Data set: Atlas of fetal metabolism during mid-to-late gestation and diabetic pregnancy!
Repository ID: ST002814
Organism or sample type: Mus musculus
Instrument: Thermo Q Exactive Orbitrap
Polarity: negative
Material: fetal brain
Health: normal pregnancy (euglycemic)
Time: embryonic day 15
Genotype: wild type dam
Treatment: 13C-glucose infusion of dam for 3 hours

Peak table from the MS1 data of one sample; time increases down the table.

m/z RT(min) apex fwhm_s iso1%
742.648 18.85 2.0e4 31 -
720.603 18.85 1.7e4 48 -
738.639 18.85 1.6e4 34 -
156.102 18.85 1.4e4 31 -
177.930 18.91 2.3e5 27 -
536.728 18.91 1.9e5 27 -
115.974 18.91 1.8e5 34 -
474.728 18.91 1.8e5 34 -
141.972 18.91 1.8e5 34 -
376.770 18.91 1.7e5 24 -
496.710 18.91 1.7e5 48 -
97.982 18.91 1.6e5 34 -
240.857 18.91 1.3e5 27 -
360.861 18.91 1.3e5 24 -
520.754 18.91 1.2e5 34 -
194.948 18.91 1.1e5 58 -
430.738 18.91 1.0e5 34 -
596.666 18.91 9.5e4 41 -
512.684 18.91 9.5e4 52 -
498.773 18.91 8.6e4 21 -
538.726 18.91 8.4e4 27 26
174.923 18.91 8.1e4 27 -
476.726 18.91 7.4e4 38 -
159.964 18.91 7.3e4 27 -
658.666 18.91 7.1e4 45 -
620.711 18.91 6.5e4 45 -
150.958 18.91 6.1e4 52 -
340.812 18.91 5.8e4 21 -
432.736 18.91 5.7e4 21 -
674.640 18.91 5.6e4 48 -
514.682 18.91 5.5e4 38 -
522.752 18.91 4.9e4 31 -
238.884 18.91 4.7e4 21 -
598.728 18.91 4.3e4 24 -
676.638 18.91 4.3e4 28 -
696.622 18.91 4.3e4 55 -
634.621 18.91 4.0e4 48 -
243.980 18.91 4.0e4 387 -
182.909 18.91 3.9e4 24 -
340.829 18.91 3.6e4 24 -
244.892 18.91 3.6e4 24 -
220.849 18.91 3.6e4 27 -
577.687 18.91 3.4e4 28 -
134.924 18.91 3.3e4 41 -
310.838 18.91 3.2e4 17 -
158.910 18.91 3.2e4 27 -
440.769 18.91 3.2e4 24 -
219.881 18.91 3.2e4 24 -
130.974 18.91 3.2e4 41 -
734.577 18.91 3.1e4 34 -
362.859 18.91 3.0e4 17 -
303.825 18.91 2.9e4 14 -
296.823 18.91 2.9e4 28 -
614.638 18.91 2.7e4 45 -
220.927 18.91 2.6e4 38 -
636.620 18.91 2.5e4 24 -
401.783 18.91 2.3e4 34 -
628.666 18.91 2.3e4 34 -
144.953 18.91 2.0e4 28 -
158.936 18.91 1.9e4 76 -
619.678 18.91 1.7e4 41 -
552.676 18.91 1.7e4 45 -
116.962 18.97 1.3e5 41 -
134.969 18.97 1.1e5 45 -
72.975 18.97 9.8e4 31 -
160.895 18.97 9.0e4 14 -
72.952 18.97 8.7e4 34 -
574.684 18.97 7.9e4 34 -
198.934 18.97 7.8e4 27 -
266.010 18.97 7.6e4 41 -
160.954 18.97 7.1e4 34 -
198.831 18.97 6.7e4 31 -
198.876 18.97 5.3e4 17 -
236.958 18.97 5.2e4 27 -
638.682 18.97 5.2e4 28 -
198.980 18.97 5.1e4 28 -
154.864 18.97 4.6e4 24 -
612.640 18.97 4.4e4 52 -
598.664 18.97 4.3e4 41 -
276.894 18.97 4.2e4 38 -
314.850 18.97 4.2e4 69 -
618.647 18.97 4.1e4 31 -
516.719 18.97 3.9e4 31 -
576.682 18.97 3.5e4 52 -
622.709 18.97 3.4e4 31 -
712.596 18.97 3.3e4 17 -
509.731 18.97 3.2e4 31 -
678.642 18.97 3.1e4 21 -
138.898 18.97 3.1e4 38 -
567.696 18.97 3.1e4 31 -
160.957 18.97 2.8e4 34 -
179.928 18.97 2.8e4 24 -
736.640 18.97 2.5e4 52 -
720.667 18.97 2.5e4 38 -
198.916 18.97 2.5e4 24 -
609.687 18.97 2.5e4 24 -
650.595 18.97 2.4e4 41 -
547.719 18.97 2.2e4 31 -
482.798 18.97 2.1e4 17 -
608.689 18.97 1.8e4 28 -
856.514 18.97 1.7e4 38 -
736.577 18.97 1.7e4 28 -
872.489 18.97 1.6e4 41 -
524.705 18.97 1.5e4 38 -
774.596 18.97 1.5e4 35 -
116.992 19.02 2.2e5 21 -
161.003 19.02 8.3e4 34 -
183.030 19.02 8.1e4 28 -
72.985 19.02 7.6e4 31 -
72.966 19.02 4.6e4 24 -
582.690 19.02 3.2e4 41 -
138.990 19.02 2.9e4 24 -
566.697 19.02 2.9e4 31 -
627.665 19.02 2.8e4 31 -
796.578 19.02 2.7e4 34 -
185.028 19.02 2.5e4 41 -
834.533 19.02 2.4e4 31 -
95.994 19.02 2.3e4 27 -
118.970 19.02 2.1e4 31 -
497.741 19.02 2.1e4 14 -
172.916 19.08 1.1e5 93 -
160.970 19.08 1.1e5 31 -
498.739 19.08 2.4e4 34 -
585.674 19.08 2.0e4 21 -
636.653 19.08 1.8e4 28 -
698.620 19.14 2.5e4 38 -
578.686 19.14 2.0e4 21 -
818.559 19.14 1.9e4 38 -
682.646 19.14 1.7e4 31 -
184.893 19.20 3.0e4 79 -
160.943 19.20 2.9e4 24 -
780.604 19.20 1.9e4 31 -
602.673 19.20 1.8e4 41 -
184.951 19.26 2.6e4 34 -
178.902 19.31 1.6e4 195 -
94.982 19.49 1.5e4 27 -
470.760 19.54 1.7e4 38 -
534.711 19.54 1.7e4 24 -
508.715 19.54 1.5e4 28 -
116.972 19.66 3.4e4 28 -
294.851 19.66 2.1e4 35 -
396.795 19.66 1.9e4 34 -
117.953 19.66 1.7e4 38 -
160.927 19.66 1.5e4 27 -
116.927 19.71 3.6e4 31 -
336.808 19.71 2.1e4 42 -
370.804 19.71 1.8e4 41 -
256.895 19.71 1.7e4 45 -
492.742 19.71 1.5e4 31 -
270.848 19.71 1.4e4 27 -
182.938 19.77 5.5e4 24 -
254.862 19.77 4.4e4 80 -
184.952 19.77 2.3e4 140 -
184.934 19.77 2.0e4 31 -
272.837 19.77 1.5e4 38 -
183.028 19.83 8.2e4 28 -
360.824 19.83 2.6e4 31 -
376.799 19.83 2.3e4 31 -
95.004 19.83 2.1e4 98 -
266.892 19.83 1.9e4 31 -
354.830 19.83 1.4e4 28 -
210.925 19.89 5.5e4 39 -
278.877 19.89 3.2e4 28 -
448.789 19.89 2.5e4 28 -
320.833 19.89 2.0e4 28 -
408.806 19.89 1.4e4 35 -
326.851 19.95 6.8e4 28 -
366.843 19.95 2.7e4 25 -
222.910 19.95 2.3e4 28 -
282.902 19.95 2.2e4 42 -
250.918 19.95 2.2e4 42 -
184.953 19.95 1.7e4 31 -
426.794 19.95 1.5e4 18 -
426.808 19.95 1.4e4 39 -
182.899 20.01 8.7e4 25 -
270.893 20.01 6.3e4 42 -
330.859 20.01 2.9e4 60 -
344.850 20.01 2.7e4 46 -
174.917 20.01 1.7e4 49 -
192.915 20.01 1.6e4 35 -
292.874 20.01 1.5e4 39 -
432.815 20.01 1.5e4 28 -
244.905 20.07 1.1e5 49 -
238.888 20.07 4.9e4 49 -
392.834 20.07 1.9e4 53 -
327.984 20.07 1.6e4 39 -
304.860 20.07 1.5e4 53 -
352.840 20.07 1.5e4 49 -
310.877 20.13 4.9e4 56 -
370.852 20.13 3.5e4 56 -
288.895 20.13 3.3e4 171 -
350.869 20.13 2.0e4 46 -
182.944 20.18 2.2e4 63 -
118.008 20.30 1.4e4 219 -
184.953 20.42 1.7e4 39 -
182.935 20.48 8.6e4 70 -
184.932 20.48 2.9e4 84 -
276.901 20.48 2.1e4 170 -
224.915 20.48 1.5e4 177 -
171.959 20.48 1.4e4 183 -
